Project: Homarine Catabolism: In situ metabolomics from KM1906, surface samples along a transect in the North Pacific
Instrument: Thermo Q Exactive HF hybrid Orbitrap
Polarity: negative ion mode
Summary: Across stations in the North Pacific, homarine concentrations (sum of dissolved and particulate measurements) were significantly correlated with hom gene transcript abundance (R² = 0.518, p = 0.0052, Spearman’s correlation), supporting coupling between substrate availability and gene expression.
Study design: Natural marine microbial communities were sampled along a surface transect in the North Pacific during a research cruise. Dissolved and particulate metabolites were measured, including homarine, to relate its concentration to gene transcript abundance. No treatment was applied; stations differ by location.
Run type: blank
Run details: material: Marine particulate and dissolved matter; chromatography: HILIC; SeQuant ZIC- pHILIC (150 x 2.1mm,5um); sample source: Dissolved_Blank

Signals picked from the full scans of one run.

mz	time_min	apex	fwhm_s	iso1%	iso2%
98.024	6.96	1.0e5	27	-	-
300.904	6.96	9.2e4	27	-	-
146.024	6.96	6.8e4	14	-	-
99.044	6.96	6.6e4	12	-	-
197.999	6.97	1.4e5	15	-	-
112.998	6.97	7.7e4	37	-	-
293.891	6.97	7.3e4	13	-	-
152.035	6.97	6.7e4	8	-	-
63.961	6.99	7.1e4	62	-	-
176.929	6.99	6.1e4	13	-	-
311.902	7.00	1.4e5	10	-	-
130.040	7.00	1.1e5	6	-	-
136.051	7.00	1.0e5	6	-	-
137.035	7.00	8.4e4	78	-	-
284.268	7.00	7.5e4	26	-	-
130.086	7.00	6.1e4	5	-	-
227.073	7.03	9.7e4	12	-	-
206.163	7.03	7.9e4	6	-	-
131.009	7.05	1.6e5	25	-	-
146.097	7.05	7.5e4	48	-	-
188.939	7.06	1.2e5	32	-	-
170.027	7.06	5.3e4	7	-	-
370.869	7.08	7.9e4	10	-	-
90.970	7.08	6.4e4	16	-	-
227.070	7.09	1.1e5	4	-	-
61.017	7.11	2.8e5	4	-	-
61.002	7.11	2.3e5	8	-	-
212.240	7.11	1.3e5	7	-	-
169.086	7.11	8.5e4	5	-	-
294.888	7.11	5.8e4	9	-	-
332.884	7.12	9.1e4	31	-	-
61.036	7.12	8.7e4	21	-	-
227.202	7.14	7.4e4	18	-	-
91.029	7.15	2.6e5	12	-	-
92.024	7.15	1.9e5	13	-	-
82.029	7.15	1.9e5	6	-	-
68.013	7.15	1.6e5	10	-	-
148.051	7.15	1.6e5	7	-	-
150.066	7.15	1.4e5	8	-	-
65.997	7.15	1.4e5	14	-	-
81.045	7.15	1.3e5	11	-	-
163.062	7.15	1.2e5	14	-	-
118.040	7.15	1.1e5	6	-	-
107.024	7.15	1.1e5	5	-	-
105.045	7.15	9.3e4	22	-	-
124.051	7.15	9.1e4	9	-	-
138.066	7.15	9.0e4	7	-	-
95.024	7.15	8.1e4	8	-	-
206.046	7.15	7.6e4	18	-	-
99.019	7.15	6.6e4	10	-	-
249.970	7.15	6.3e4	16	-	-
161.045	7.17	8.1e4	25	-	-
87.008	7.17	5.1e4	7	-	-
145.051	7.18	2.9e5	5	-	-
171.067	7.18	1.5e5	7	-	-
159.067	7.18	1.4e5	8	-	-
186.078	7.18	1.3e5	8	-	-
157.051	7.18	1.3e5	5	-	-
121.051	7.18	1.3e5	6	-	-
133.050	7.18	1.1e5	17	-	-
189.077	7.18	6.4e4	16	-	-
152.035	7.18	5.8e4	21	-	-
115.003	7.18	4.9e4	5	-	-
212.133	7.20	1.3e5	21	-	-
254.907	7.20	8.9e4	7	-	-
188.093	7.24	1.1e5	44	-	-
227.073	7.24	9.0e4	11	-	-
293.891	7.24	6.4e4	7	-	-
211.912	7.26	3.0e5	6	-	-
61.017	7.26	2.9e5	13	-	-
212.241	7.26	1.0e5	12	-	-
94.931	7.26	7.1e4	12	-	-
61.969	7.26	6.4e4	10	-	-
212.235	7.27	2.4e5	7	-	-
214.018	7.27	1.1e5	21	-	-
95.028	7.27	6.5e4	6	-	-
216.077	7.27	5.8e4	11	-	-
107.933	7.27	4.3e4	7	-	-
70.029	7.30	6.1e4	18	-	-
117.018	7.32	6.4e4	9	-	-
178.996	7.33	9.2e4	8	-	-
281.249	7.36	7.0e4	12	-	-
157.086	7.36	6.4e4	10	-	-
211.067	7.36	6.3e4	11	-	-
215.082	7.36	5.2e4	8	-	-
227.069	7.38	8.3e4	7	-	-
96.008	7.38	5.2e4	5	-	-
114.935	7.39	1.7e5	4	-	-
88.003	7.39	5.1e4	20	-	-
123.901	7.41	1.6e5	109	-	-
125.899	7.41	6.3e4	35	-	-
116.071	7.42	3.5e5	22	-	-
195.052	7.44	3.1e5	19	-	-
121.040	7.44	6.2e4	9	-	-
103.998	7.46	1.4e5	122	-	-
170.996	7.46	1.1e5	112	-	-
131.083	7.46	1.0e5	22	-	-
113.023	7.46	5.5e4	15	-	-
127.075	7.49	4.2e4	6	-	-
114.935	7.50	1.5e5	7	-	-
